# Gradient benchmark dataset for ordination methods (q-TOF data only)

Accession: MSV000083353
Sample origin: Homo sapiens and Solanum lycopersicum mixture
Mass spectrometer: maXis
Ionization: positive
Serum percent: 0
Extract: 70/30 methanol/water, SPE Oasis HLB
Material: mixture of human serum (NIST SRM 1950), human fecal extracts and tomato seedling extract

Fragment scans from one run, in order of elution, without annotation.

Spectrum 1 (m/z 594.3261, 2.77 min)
471.267 5
470.265 26
469.250 3
468.244 9
454.239 3
450.151 2
426.274 6
425.268 16
410.241 3
346.183 5
345.181 18
344.171 2
301.184 22
300.182 100
299.175 41
285.159 4
180.101 2
126.088 2

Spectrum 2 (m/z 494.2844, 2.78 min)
431.333 5
416.343 9
415.338 23
414.335 100
413.324 4
402.306 4
399.332 3
398.344 8
397.327 3
396.326 19
368.334 5
350.127 4
339.093 3
309.120 3
294.087 3
274.226 9
273.225 4
269.069 3
266.116 3
265.094 4
256.214 4
238.088 3
227.136 3
202.104 4
193.152 3
181.118 3
179.098 3
163.152 3
163.041 4
162.135 6
161.129 7
147.044 5
136.109 3
123.111 4
119.087 3
107.087 5

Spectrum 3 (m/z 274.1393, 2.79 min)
239.150 2
229.043 2
225.133 2
190.056 19
189.052 100
172.036 2
171.044 20
163.088 3
162.063 3
161.058 24
152.105 6
151.097 8
148.049 3
147.043 20
143.048 10
133.061 11
133.013 2
123.099 2
123.045 15
122.073 2
119.046 5
115.052 23
112.075 7
106.070 2
105.065 5
96.045 2

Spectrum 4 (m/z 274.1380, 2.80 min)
274.142 9
246.152 3
190.056 10
189.054 100
185.097 3
172.048 8
171.043 16
169.081 2
165.052 3
161.060 12
152.107 6
151.095 5
150.092 2
147.044 29
147.016 2
143.045 14
136.074 2
134.093 3
134.066 3
133.062 24
123.042 20
115.053 33
112.076 3
107.049 4
105.068 9
86.094 2

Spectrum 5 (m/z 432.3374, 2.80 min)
430.333 5
416.342 5
415.338 24
414.335 100
414.266 4
413.320 3
412.321 7
385.305 2
357.283 4
274.222 11
273.221 63
256.215 7
255.211 28
254.199 3
215.178 4
185.133 3
163.111 4
162.134 4
161.131 30
149.096 5
147.114 5
145.099 3
135.114 3
131.080 3
121.099 3
112.074 5
105.065 2

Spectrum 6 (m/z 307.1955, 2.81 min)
248.182 5
247.179 16
183.119 10
182.117 100
180.101 10
165.091 3
164.105 23
152.062 2
136.110 9
126.090 3
123.099 9
122.095 66
120.078 3
119.085 4
110.095 4
109.088 2
108.078 7
105.068 5
95.085 3

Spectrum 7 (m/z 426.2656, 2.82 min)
303.198 2
303.169 6
302.195 20
301.190 100
300.183 10
286.164 3
272.152 7
241.169 3
180.102 6
178.082 3
150.092 2
126.088 4
122.094 4

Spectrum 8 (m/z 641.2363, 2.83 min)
602.018 13
488.170 5
487.159 4
486.170 5
482.243 4
463.195 7
462.192 19
460.174 7
380.111 16
352.089 11
351.085 62
326.110 20
326.069 4
325.107 100
324.123 6
323.090 9
308.095 10
307.093 27
299.092 5
297.114 6
295.087 6
293.080 16
270.114 10
269.102 4
265.085 11
233.058 5
207.062 5
201.050 7
181.086 5
180.103 6
177.054 5
175.036 4
162.052 8
137.060 9
136.075 6
121.063 7

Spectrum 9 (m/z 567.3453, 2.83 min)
565.365 9
565.322 8
565.288 5
564.312 5
551.354 5
550.350 19
549.341 51
455.222 5
425.258 37
424.259 100
424.213 10
423.250 8
422.243 6
410.168 5
407.163 5
350.233 5
337.084 5
328.170 5
301.186 17
300.182 54
299.172 23
291.069 7
281.124 6
258.176 5
257.165 15
246.119 6
229.158 5
221.083 5
192.069 5
190.160 5
187.160 5
180.103 9
166.085 9
161.128 5
126.088 10
116.069 5

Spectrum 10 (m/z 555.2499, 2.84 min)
555.256 100
553.243 14
537.244 8
513.318 6
511.221 8
509.257 5
496.244 10
483.232 5
446.155 13
418.125 5
405.128 5
402.156 5
374.184 5
359.202 5
345.064 5
337.106 5
316.134 5
308.156 11
295.145 5
278.035 6
256.124 6
255.115 5
231.133 5
231.096 5
229.086 5
216.104 6
213.132 11
195.104 7
189.052 10
168.100 6
168.033 5
167.073 5
165.091 8
155.074 7
133.064 14
83.084 6

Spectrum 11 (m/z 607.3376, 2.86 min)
485.282 20
484.281 100
484.197 3
483.150 3
482.255 2
482.145 7
360.199 8
359.197 51
358.190 14
357.181 5
341.189 2
303.166 3
280.161 2
208.090 2
194.118 3
181.080 3
180.101 12
166.086 2

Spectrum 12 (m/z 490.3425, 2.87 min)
472.343 4
444.320 6
443.315 21
413.322 9
412.319 34
395.292 8
384.302 3
383.293 8
274.224 21
273.220 100
271.204 3
256.215 6
255.210 32
215.179 3
173.132 3
162.134 5
161.132 31
161.094 2
159.114 4
149.095 15
147.116 8
147.079 12
145.102 3
136.083 3
135.115 2
135.079 26
123.080 3

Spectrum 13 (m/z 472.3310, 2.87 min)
444.309 3
443.313 6
413.323 10
412.319 24
395.296 6
383.293 9
274.226 16
273.221 100
271.206 3
257.049 3
256.214 11
255.211 35
253.195 3
215.182 2
199.149 3
187.146 2
180.093 2
173.132 5
164.110 4
163.110 5
162.133 8
161.132 35
159.115 4
151.111 4
149.129 3
149.094 14
148.122 2
147.115 9
147.080 9
145.104 5
136.083 3
135.079 28
121.099 3
107.083 4
105.068 3
95.083 2

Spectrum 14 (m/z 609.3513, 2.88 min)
607.362 3
607.308 2
593.325 2
487.281 4
486.280 5
485.285 29
484.280 100
483.158 2
482.137 8
466.210 5
465.165 3
437.138 2
403.217 2
361.194 3
360.199 16
359.194 64
358.189 6
343.173 2
321.073 2
319.155 3
317.183 2
305.180 2
303.170 4
300.168 2
298.164 2
293.186 3
287.133 4
259.173 3
258.159 2
203.065 3
194.114 2
180.100 27
165.049 3
143.116 2
136.111 4
126.090 8

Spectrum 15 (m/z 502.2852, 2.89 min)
384.350 4
383.351 19
382.346 100
377.095 2
346.149 4
345.145 15
344.146 2
317.138 2
255.120 3
246.113 2
203.135 3
193.089 3
189.088 2
168.099 3
139.035 2
110.069 3
93.060 2

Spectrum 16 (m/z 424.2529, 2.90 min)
404.214 3
386.127 3
368.327 2
355.195 3
328.231 2
304.069 2
303.188 3
301.185 23
300.183 100
299.175 19
296.111 2
286.161 9
285.157 30
272.149 3
267.147 3
256.116 3
251.087 3
241.169 11
228.153 4
228.039 2
227.155 9
227.112 3
226.144 6
225.139 17
213.139 3
212.131 3
200.113 2
199.096 3
175.108 2
161.128 3
152.072 3
134.100 3
126.070 3
124.077 3
123.042 2
110.059 2

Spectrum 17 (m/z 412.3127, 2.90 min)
396.320 58
365.199 36
285.062 29
273.219 64
273.035 100
267.116 39
259.120 32
223.092 46
209.078 40
205.046 44
191.060 37
175.151 31
173.132 43
165.054 46
162.129 65
161.130 64
147.120 62
145.101 40
141.964 31
140.109 57
133.063 67
131.085 47
121.050 35
115.056 31
112.075 98
107.050 42
105.066 34
91.054 30
84.080 69

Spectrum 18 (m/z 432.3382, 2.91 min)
416.345 5
415.339 27
414.335 100
273.219 7
255.211 5
161.131 5
112.074 11

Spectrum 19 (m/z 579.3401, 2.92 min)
579.349 8
577.332 5
562.256 3
561.257 5
549.342 4
548.332 7
547.329 25
454.188 11
437.175 9
436.174 48
434.144 3
429.224 3
425.254 6
424.254 46
423.249 100
422.242 84
395.211 5
394.218 10
364.234 3
350.221 7
330.188 7
329.185 6
316.114 7
314.107 3
305.117 4
304.114 3
300.178 17
299.180 14
298.167 9
297.159 5
286.111 3
285.163 3
271.141 4
194.118 3
133.066 3
126.091 4

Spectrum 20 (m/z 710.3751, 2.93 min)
708.375 24
586.312 27
585.306 100
584.349 7
584.290 10
583.348 11
499.203 5
460.215 32
459.261 10
459.216 9
458.257 19
458.209 6
421.148 6
418.214 11
386.184 5
343.173 8
327.133 6
315.115 6
299.188 5
296.117 6
294.131 7
293.133 17
291.165 5
291.089 5
276.126 6
257.199 6
248.067 5
206.122 6
195.078 5
183.083 7
180.098 7
155.069 6
147.105 6
120.079 9
111.042 7
104.052 9

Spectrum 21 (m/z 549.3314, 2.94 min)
547.330 3
428.282 2
427.276 21
426.274 83
425.262 29
424.258 100
423.251 4
422.243 4
302.193 18
301.190 96
300.180 22
299.175 57
257.163 3
180.102 3
166.086 4
136.110 3
126.090 3

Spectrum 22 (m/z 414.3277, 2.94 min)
398.334 8
396.327 6
294.082 5
273.221 31
256.212 8
255.211 19
227.176 5
162.136 6
161.132 31
159.114 8
149.132 7
149.095 5
148.115 5
147.118 7
140.103 10
124.111 6
112.074 100
109.101 5
107.047 6
98.095 8
84.080 7

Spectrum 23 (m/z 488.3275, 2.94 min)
473.342 8
472.339 32
470.330 8
443.317 6
431.333 22
430.330 100
429.318 10
428.314 41
413.321 6
412.319 41
411.306 6
410.301 7
384.292 9
383.292 22
274.224 11
273.219 98
272.208 11
271.208 35
256.213 7
255.215 23
253.196 9
215.174 5
205.159 6
179.115 7
178.119 6
173.132 11
170.081 10
165.093 12
164.108 6
162.133 9
161.131 28
161.094 8
159.115 7
147.114 9
145.101 7
135.080 11

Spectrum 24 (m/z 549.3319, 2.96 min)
427.277 5
426.273 20
425.265 24
424.259 30
302.192 5
301.188 38
300.182 100
299.175 53

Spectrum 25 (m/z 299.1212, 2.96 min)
263.107 5
248.082 9
247.074 4
245.094 12
235.113 7
233.091 4
231.080 4
227.152 2
220.093 4
217.101 5
187.074 3
174.064 2
169.066 2
161.056 5
159.079 6
149.057 3
146.065 5
145.063 35
145.035 3
144.056 5
141.068 4
134.068 6
133.063 72
131.048 3
121.062 5
117.069 6
108.053 14
107.047 100
105.068 14
103.050 4

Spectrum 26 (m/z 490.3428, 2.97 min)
488.334 7
473.340 14
472.343 20
431.333 33
430.329 100
429.320 6
428.314 16
413.321 17
412.319 44
410.304 6
384.293 8
383.295 31
381.275 9
274.227 15
273.222 99
272.209 8
271.206 29
256.213 7
255.210 57
253.197 10
215.181 6
180.109 6
178.122 13
165.090 13
161.133 43
161.099 9
159.116 11
156.102 9
147.116 9
147.079 11
145.099 11
135.115 7
135.078 9
121.062 11
105.067 6
100.073 6

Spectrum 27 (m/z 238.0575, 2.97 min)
208.031 5
206.035 8
180.038 18
179.045 10
178.043 46
171.039 5
170.059 27
167.003 5
166.007 6
165.010 66
164.029 7
163.028 7
160.072 6
156.028 6
155.059 4
155.025 11
145.057 4
144.074 16
143.072 100
142.065 81
142.021 6
141.073 7
140.022 8
139.011 32
138.017 13
137.015 73
129.043 5
128.059 20
116.059 4
115.055 12
103.052 5
102.043 17

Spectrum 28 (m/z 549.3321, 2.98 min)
426.270 6
425.266 20
424.259 12
302.189 2
301.186 23
300.182 100
299.175 55

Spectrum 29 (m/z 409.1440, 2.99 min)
379.124 7
377.125 19
336.081 12
335.085 8
334.084 50
306.052 9
303.090 11
296.087 8
295.101 7
294.088 29
288.041 15
270.030 7
262.045 8
260.046 23
248.047 29
240.060 14
239.065 7
238.063 51
232.052 18
222.050 18
221.055 9
220.052 77
213.076 8
209.064 9
208.060 87
207.038 11
206.036 100
202.085 8
178.041 16
176.034 13
170.059 44
167.005 10
165.008 32
149.014 10
143.071 7
142.064 8

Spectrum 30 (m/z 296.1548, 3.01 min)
293.007 25
290.127 37
283.131 29
278.059 36
273.116 47
271.139 56
268.121 51
256.115 33
255.155 30
255.109 27
242.102 68
240.124 100
239.117 90
225.103 33
222.049 72
220.034 35
213.131 33
211.119 89
203.073 65
201.054 30
197.110 52
184.998 26
179.010 43
175.034 33
172.103 25
164.026 28
151.006 37
149.132 27
149.015 49
147.087 28
132.080 36
130.067 32
126.089 57
109.080 25
109.065 40
107.051 69
